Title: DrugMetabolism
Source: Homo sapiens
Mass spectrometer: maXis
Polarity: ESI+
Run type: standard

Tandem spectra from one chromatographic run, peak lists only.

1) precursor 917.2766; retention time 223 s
mz:231.8736 ab:14
mz:268.9681 ab:12
mz:296.2558 ab:100
mz:296.8504 ab:12
mz:297.2647 ab:28
mz:298.2470 ab:13
mz:372.7398 ab:12
mz:412.8076 ab:12
mz:486.9957 ab:15
mz:774.6212 ab:12

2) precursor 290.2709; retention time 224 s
mz:81.0691 ab:9
mz:133.0995 ab:6
mz:173.0253 ab:7
mz:220.9415 ab:10
mz:242.2472 ab:21
mz:243.2490 ab:6
mz:290.2721 ab:100

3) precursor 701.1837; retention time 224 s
mz:241.1409 ab:6
mz:257.0771 ab:6
mz:294.0787 ab:6
mz:299.1244 ab:14
mz:312.0985 ab:11
mz:589.1824 ab:9
mz:592.1977 ab:8
mz:643.9600 ab:10
mz:644.0110 ab:100
mz:645.0345 ab:8

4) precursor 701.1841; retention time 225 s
mz:232.9142 ab:8
mz:294.0872 ab:20
mz:295.0901 ab:22
mz:296.1014 ab:9
mz:297.1041 ab:17
mz:299.1280 ab:14
mz:312.1037 ab:11
mz:643.9552 ab:13
mz:644.0126 ab:100
mz:645.0073 ab:11

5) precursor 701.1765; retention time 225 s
mz:294.0859 ab:18
mz:296.0986 ab:6
mz:297.1022 ab:8
mz:299.1164 ab:7
mz:312.0963 ab:14
mz:314.1481 ab:6
mz:590.1811 ab:5
mz:605.2332 ab:4
mz:644.0075 ab:100
mz:645.0195 ab:25

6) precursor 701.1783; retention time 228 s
mz:158.9611 ab:6
mz:294.0834 ab:17
mz:295.0916 ab:9
mz:311.1361 ab:10
mz:312.1000 ab:13
mz:464.1446 ab:6
mz:589.1873 ab:20
mz:643.6223 ab:7
mz:644.0143 ab:100
mz:645.0325 ab:14

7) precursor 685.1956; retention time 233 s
mz:191.1120 ab:4
mz:223.0605 ab:3
mz:296.1041 ab:100
mz:297.1062 ab:17
mz:299.1223 ab:41
mz:311.1273 ab:20
mz:312.1290 ab:4
mz:314.1471 ab:9
mz:498.7219 ab:3
mz:585.4219 ab:4

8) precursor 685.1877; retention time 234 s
mz:296.1035 ab:100
mz:297.1074 ab:20
mz:298.1183 ab:6
mz:299.1219 ab:30
mz:300.1267 ab:4
mz:311.1281 ab:22
mz:312.1331 ab:6
mz:314.1524 ab:5
mz:502.7011 ab:2
mz:643.9984 ab:3

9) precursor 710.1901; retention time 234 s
mz:318.0860 ab:100
mz:319.0827 ab:37
mz:321.1067 ab:56
mz:336.0934 ab:29
mz:614.1969 ab:14
mz:643.2241 ab:27
mz:644.2245 ab:19
mz:707.1802 ab:29
mz:708.1725 ab:22
mz:710.1890 ab:30

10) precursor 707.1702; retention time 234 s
mz:143.0555 ab:9
mz:318.0859 ab:73
mz:319.0856 ab:13
mz:336.0985 ab:14
mz:339.1078 ab:13
mz:643.2223 ab:10
mz:644.0139 ab:100
mz:644.2586 ab:11
mz:645.0151 ab:16
mz:707.1804 ab:22

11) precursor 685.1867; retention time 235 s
mz:83.0229 ab:4
mz:218.9183 ab:5
mz:284.1050 ab:4
mz:296.1026 ab:100
mz:297.1075 ab:19
mz:299.1245 ab:14
mz:300.1248 ab:4
mz:311.1280 ab:32
mz:314.1455 ab:12
mz:681.2184 ab:4

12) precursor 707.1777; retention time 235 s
mz:116.9168 ab:4
mz:318.0886 ab:23
mz:336.0917 ab:6
mz:372.9298 ab:4
mz:572.6752 ab:4
mz:643.2206 ab:6
mz:644.0089 ab:100
mz:645.0048 ab:21
mz:646.2419 ab:8
mz:707.1869 ab:10

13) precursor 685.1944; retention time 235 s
mz:125.9837 ab:6
mz:296.1044 ab:100
mz:297.1109 ab:22
mz:299.1206 ab:27
mz:311.1282 ab:27
mz:313.1274 ab:7
mz:314.1486 ab:11
mz:546.7606 ab:5
mz:624.8866 ab:6
mz:653.9822 ab:5

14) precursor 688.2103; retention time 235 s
mz:296.1031 ab:100
mz:297.1040 ab:22
mz:299.1229 ab:85
mz:300.1246 ab:7
mz:311.1308 ab:25
mz:312.1371 ab:5
mz:314.1485 ab:5
mz:315.1468 ab:9
mz:391.9200 ab:6
mz:685.2046 ab:5

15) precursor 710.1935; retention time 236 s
mz:318.0848 ab:100
mz:319.0877 ab:24
mz:321.1070 ab:68
mz:336.0970 ab:13
mz:337.1014 ab:19
mz:339.1092 ab:18
mz:613.1857 ab:12
mz:707.1663 ab:27
mz:708.1744 ab:14
mz:710.1914 ab:58

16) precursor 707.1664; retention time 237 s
mz:282.9516 ab:8
mz:304.8226 ab:9
mz:318.0854 ab:41
mz:339.1341 ab:9
mz:513.6190 ab:8
mz:616.2021 ab:9
mz:643.2294 ab:28
mz:644.0125 ab:100
mz:645.0228 ab:13
mz:707.1719 ab:23

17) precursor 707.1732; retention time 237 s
mz:318.0860 ab:33
mz:321.1130 ab:7
mz:336.0931 ab:11
mz:616.2068 ab:7
mz:644.0073 ab:100
mz:645.0156 ab:29
mz:646.0267 ab:14
mz:646.2318 ab:7
mz:693.0150 ab:5
mz:707.1797 ab:10

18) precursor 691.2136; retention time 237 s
mz:296.1001 ab:29
mz:298.9650 ab:10
mz:299.1222 ab:100
mz:300.1241 ab:17
mz:311.1235 ab:29
mz:314.1442 ab:18
mz:466.8650 ab:11
mz:475.9067 ab:10
mz:494.2319 ab:12
mz:688.2081 ab:11

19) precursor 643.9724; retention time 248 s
mz:262.9231 ab:58
mz:321.9639 ab:62
mz:376.9014 ab:87
mz:414.7753 ab:52
mz:479.8372 ab:75
mz:526.8759 ab:77
mz:529.2513 ab:73
mz:540.9460 ab:75
mz:576.7994 ab:79
mz:641.3157 ab:100

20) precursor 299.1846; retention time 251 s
mz:80.9460 ab:3
mz:121.1035 ab:4
mz:195.1335 ab:4
mz:196.9060 ab:4
mz:250.9469 ab:3
mz:256.2665 ab:3
mz:257.1282 ab:5
mz:262.1991 ab:3
mz:282.2865 ab:4
mz:299.1850 ab:100

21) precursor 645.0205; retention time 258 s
mz:214.9218 ab:97
mz:430.9083 ab:100
mz:458.7729 ab:88
mz:505.4971 ab:91
mz:555.0744 ab:78
mz:567.7620 ab:81
mz:570.8700 ab:75
mz:583.0012 ab:81
mz:641.3309 ab:78
mz:643.2657 ab:72

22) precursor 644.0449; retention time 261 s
mz:200.8974 ab:49
mz:357.1449 ab:47
mz:398.8434 ab:51
mz:490.8260 ab:47
mz:521.0594 ab:45
mz:525.2766 ab:40
mz:536.1237 ab:41
mz:538.7410 ab:49
mz:538.9944 ab:41
mz:642.3453 ab:100

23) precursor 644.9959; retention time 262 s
mz:294.8777 ab:44
mz:424.6810 ab:63
mz:457.8927 ab:44
mz:481.2260 ab:48
mz:486.7552 ab:89
mz:502.7526 ab:56
mz:534.5463 ab:100
mz:562.9984 ab:56
mz:596.0096 ab:52
mz:624.0116 ab:44

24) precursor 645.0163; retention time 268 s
mz:378.7842 ab:37
mz:380.8686 ab:33
mz:471.8401 ab:33
mz:488.7588 ab:26
mz:505.2182 ab:30
mz:527.7385 ab:28
mz:528.1215 ab:26
mz:547.0248 ab:32
mz:586.9596 ab:30
mz:645.0187 ab:100

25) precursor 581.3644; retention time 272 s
mz:128.9528 ab:11
mz:200.9919 ab:9
mz:274.8251 ab:8
mz:340.0352 ab:12
mz:420.7834 ab:12
mz:434.8909 ab:8
mz:479.8335 ab:12
mz:518.7987 ab:12
mz:579.1249 ab:10
mz:581.3712 ab:100

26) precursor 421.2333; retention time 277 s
mz:80.9472 ab:5
mz:90.9783 ab:5
mz:143.0542 ab:7
mz:146.9821 ab:13
mz:203.0448 ab:4
mz:220.9302 ab:4
mz:321.1351 ab:9
mz:337.2337 ab:4
mz:339.1806 ab:4
mz:421.2368 ab:100

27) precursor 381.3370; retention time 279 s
mz:109.0991 ab:8
mz:127.0335 ab:10
mz:140.9053 ab:8
mz:347.2868 ab:10
mz:366.9944 ab:6
mz:379.2606 ab:8
mz:381.3329 ab:100

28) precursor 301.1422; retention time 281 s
mz:80.9473 ab:7
mz:171.0070 ab:8
mz:197.0106 ab:7
mz:198.0724 ab:6
mz:199.1463 ab:6
mz:217.0554 ab:6
mz:245.1549 ab:6
mz:274.9335 ab:7
mz:299.1777 ab:20
mz:301.1435 ab:100

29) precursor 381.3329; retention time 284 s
mz:151.0975 ab:11
mz:163.0813 ab:10
mz:302.9020 ab:9
mz:364.8913 ab:6
mz:365.3080 ab:11
mz:365.7615 ab:5
mz:381.3333 ab:100

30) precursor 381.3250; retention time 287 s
mz:80.9448 ab:100
mz:127.0310 ab:49
mz:129.0302 ab:48
mz:181.0848 ab:61
mz:260.8494 ab:46
mz:263.8541 ab:44
mz:274.9437 ab:46
mz:279.1163 ab:48
mz:337.1382 ab:87
mz:339.9008 ab:49

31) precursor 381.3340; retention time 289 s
mz:80.9452 ab:7
mz:198.9592 ab:5
mz:316.7932 ab:6
mz:343.2572 ab:6
mz:345.2345 ab:6
mz:347.2861 ab:5
mz:365.3004 ab:4
mz:379.3174 ab:7
mz:381.3311 ab:100

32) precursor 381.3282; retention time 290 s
mz:79.0190 ab:5
mz:80.9457 ab:9
mz:82.9441 ab:9
mz:208.8230 ab:10
mz:298.0110 ab:11
mz:340.3578 ab:10
mz:345.2693 ab:18
mz:357.2430 ab:8
mz:363.1741 ab:11
mz:381.3317 ab:100

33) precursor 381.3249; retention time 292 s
mz:151.9496 ab:75
mz:159.1369 ab:73
mz:193.9166 ab:65
mz:206.8954 ab:100
mz:275.1793 ab:81
mz:278.8509 ab:58
mz:299.8596 ab:75
mz:341.2017 ab:73
mz:344.2262 ab:92
mz:379.2836 ab:56

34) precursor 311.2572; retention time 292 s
mz:80.9457 ab:14
mz:177.0892 ab:10
mz:192.9265 ab:8
mz:196.8611 ab:6
mz:259.8955 ab:8
mz:267.2158 ab:6
mz:286.8303 ab:7
mz:290.8918 ab:5
mz:309.1376 ab:8
mz:311.2576 ab:100

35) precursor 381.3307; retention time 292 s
mz:162.0528 ab:9
mz:195.1060 ab:8
mz:206.8964 ab:6
mz:249.9047 ab:10
mz:320.7881 ab:7
mz:323.1820 ab:11
mz:331.2957 ab:6
mz:364.3301 ab:6
mz:381.3316 ab:100

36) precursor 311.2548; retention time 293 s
mz:80.9456 ab:23
mz:82.9438 ab:9
mz:123.0816 ab:9
mz:129.0762 ab:10
mz:233.0770 ab:10
mz:238.8728 ab:12
mz:257.2352 ab:10
mz:286.8250 ab:11
mz:299.0789 ab:10
mz:311.2588 ab:100

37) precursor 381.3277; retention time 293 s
mz:90.9780 ab:10
mz:156.0774 ab:10
mz:169.0990 ab:10
mz:212.9263 ab:12
mz:227.0245 ab:11
mz:242.9888 ab:14
mz:246.9194 ab:10
mz:317.9879 ab:10
mz:364.3288 ab:10
mz:381.3328 ab:100

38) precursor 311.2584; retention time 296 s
mz:80.9473 ab:4
mz:107.9669 ab:6
mz:181.0464 ab:6
mz:252.1191 ab:11
mz:297.1098 ab:6
mz:309.2088 ab:11
mz:309.3429 ab:9
mz:311.2563 ab:100

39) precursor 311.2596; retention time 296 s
mz:131.0921 ab:8
mz:191.0011 ab:5
mz:214.0082 ab:9
mz:239.0279 ab:7
mz:265.2184 ab:6
mz:284.1633 ab:6
mz:297.2891 ab:10
mz:309.2104 ab:6
mz:311.2598 ab:100

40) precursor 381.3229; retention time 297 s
mz:80.9487 ab:75
mz:116.1086 ab:49
mz:127.0336 ab:51
mz:145.0434 ab:68
mz:158.9603 ab:49
mz:210.1273 ab:51
mz:336.7945 ab:51
mz:359.2667 ab:100
mz:363.3197 ab:53
mz:366.2928 ab:66

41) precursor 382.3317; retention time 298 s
mz:80.9472 ab:39
mz:82.9446 ab:21
mz:145.0404 ab:14
mz:150.1053 ab:14
mz:210.0787 ab:13
mz:237.9892 ab:14
mz:321.2979 ab:20
mz:363.1628 ab:17
mz:364.2865 ab:18
mz:382.3321 ab:100

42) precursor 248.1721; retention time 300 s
mz:107.0642 ab:8
mz:115.9475 ab:8
mz:124.0875 ab:100
mz:125.0922 ab:6
mz:156.9895 ab:9
mz:165.1128 ab:12
mz:191.1192 ab:13
mz:202.9118 ab:5
mz:221.1508 ab:36

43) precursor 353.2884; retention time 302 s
mz:75.0244 ab:13
mz:85.1014 ab:14
mz:111.1191 ab:9
mz:295.2843 ab:17
mz:313.2993 ab:19
mz:331.2466 ab:12
mz:331.3060 ab:100
mz:332.3110 ab:14
mz:349.3174 ab:10
mz:353.2853 ab:11

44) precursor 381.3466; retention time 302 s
mz:111.0354 ab:73
mz:137.1010 ab:88
mz:270.8643 ab:100
mz:329.3851 ab:70
mz:377.2318 ab:61
mz:379.2659 ab:76

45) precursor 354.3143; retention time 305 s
mz:77.0060 ab:17
mz:99.0618 ab:34
mz:127.0924 ab:16
mz:129.0724 ab:19
mz:145.1066 ab:22
mz:147.0826 ab:21
mz:313.2922 ab:43
mz:314.3033 ab:19
mz:331.3073 ab:100
mz:332.3040 ab:44

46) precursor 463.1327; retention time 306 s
mz:149.0347 ab:12
mz:167.0616 ab:12
mz:208.0292 ab:20
mz:223.0645 ab:100
mz:224.0700 ab:20
mz:226.0523 ab:13
mz:281.0537 ab:25
mz:297.0851 ab:22
mz:299.0579 ab:39
mz:443.8234 ab:12

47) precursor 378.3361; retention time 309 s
mz:80.9448 ab:92
mz:102.1258 ab:100
mz:133.9914 ab:73
mz:134.0199 ab:46
mz:184.8926 ab:65
mz:247.9319 ab:88
mz:260.9115 ab:67
mz:277.9047 ab:77
mz:314.1245 ab:75
mz:342.8725 ab:58

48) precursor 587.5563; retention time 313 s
mz:80.9468 ab:86
mz:136.0474 ab:100
mz:172.0107 ab:90
mz:225.1176 ab:76
mz:254.8328 ab:93
mz:259.8330 ab:88
mz:359.9084 ab:64
mz:523.3320 ab:76
mz:584.5719 ab:71
mz:586.0355 ab:76

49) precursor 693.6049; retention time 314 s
mz:310.0242 ab:61
mz:385.2209 ab:59
mz:406.8387 ab:59
mz:442.9556 ab:56
mz:527.0929 ab:74
mz:556.9048 ab:50
mz:641.1525 ab:65
mz:675.6114 ab:50
mz:676.6298 ab:70
mz:677.6069 ab:100

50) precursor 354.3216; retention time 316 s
mz:77.0063 ab:17
mz:80.9469 ab:19
mz:99.0608 ab:14
mz:129.0768 ab:16
mz:313.2928 ab:26
mz:331.3048 ab:100
mz:332.3107 ab:23
mz:333.3011 ab:14
mz:349.3046 ab:15
mz:354.3265 ab:30

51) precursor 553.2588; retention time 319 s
mz:132.9574 ab:12
mz:142.0893 ab:12
mz:235.0201 ab:12
mz:254.9350 ab:12
mz:353.2641 ab:10
mz:442.6604 ab:11
mz:494.8793 ab:14
mz:550.6328 ab:100
mz:551.6331 ab:24
mz:553.2656 ab:41

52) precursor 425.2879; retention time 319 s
mz:145.0488 ab:10
mz:159.0181 ab:10
mz:189.0278 ab:7
mz:255.0779 ab:7
mz:301.1534 ab:9
mz:326.8412 ab:5
mz:368.9315 ab:4
mz:425.2857 ab:100

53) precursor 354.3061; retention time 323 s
mz:113.0756 ab:18
mz:117.0730 ab:23
mz:131.0873 ab:29
mz:147.0860 ab:22
mz:247.2266 ab:17
mz:295.2868 ab:22
mz:313.2958 ab:95
mz:314.2986 ab:26
mz:331.3028 ab:100
mz:332.3045 ab:29

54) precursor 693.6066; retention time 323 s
mz:158.9665 ab:7
mz:237.1210 ab:10
mz:251.1301 ab:9
mz:400.7302 ab:10
mz:440.3221 ab:8
mz:557.1008 ab:7
mz:603.8194 ab:7
mz:676.6092 ab:10
mz:677.6074 ab:11
mz:693.6141 ab:100

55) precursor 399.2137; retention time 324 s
mz:77.0055 ab:6
mz:121.0614 ab:6
mz:172.0308 ab:7
mz:200.8586 ab:6
mz:256.8248 ab:7
mz:355.8815 ab:6
mz:377.9953 ab:10
mz:381.3094 ab:6
mz:397.3192 ab:6
mz:399.2137 ab:100

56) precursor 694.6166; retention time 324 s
mz:237.1457 ab:13
mz:238.8554 ab:15
mz:433.7393 ab:15
mz:440.3325 ab:19
mz:515.4410 ab:23
mz:573.1888 ab:18
mz:622.6603 ab:18
mz:675.6006 ab:22
mz:676.5963 ab:19
mz:694.6173 ab:100

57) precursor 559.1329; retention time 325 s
mz:179.0038 ab:10
mz:226.9488 ab:8
mz:274.8309 ab:7
mz:333.8089 ab:12
mz:375.0884 ab:8
mz:444.8029 ab:10
mz:485.0625 ab:8
mz:509.8073 ab:8
mz:515.2507 ab:12
mz:559.1309 ab:100

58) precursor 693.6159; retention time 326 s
mz:182.8674 ab:7
mz:193.0864 ab:8
mz:307.9150 ab:8
mz:471.0982 ab:8
mz:520.2732 ab:6
mz:559.1258 ab:6
mz:675.6017 ab:15
mz:677.5830 ab:7
mz:691.4942 ab:9
mz:693.6121 ab:100

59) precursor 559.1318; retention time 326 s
mz:223.0640 ab:3
mz:225.0696 ab:2
mz:256.8252 ab:2
mz:283.0527 ab:1
mz:299.0753 ab:2
mz:371.0926 ab:2
mz:372.1076 ab:2
mz:374.1041 ab:2
mz:519.2618 ab:2
mz:559.1321 ab:100

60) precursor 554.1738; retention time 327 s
mz:223.0640 ab:54
mz:281.0506 ab:21
mz:297.0864 ab:23
mz:355.0701 ab:100
mz:356.0685 ab:31
mz:371.1039 ab:86
mz:372.1070 ab:56
mz:373.1011 ab:23
mz:550.6245 ab:19
mz:551.6325 ab:29
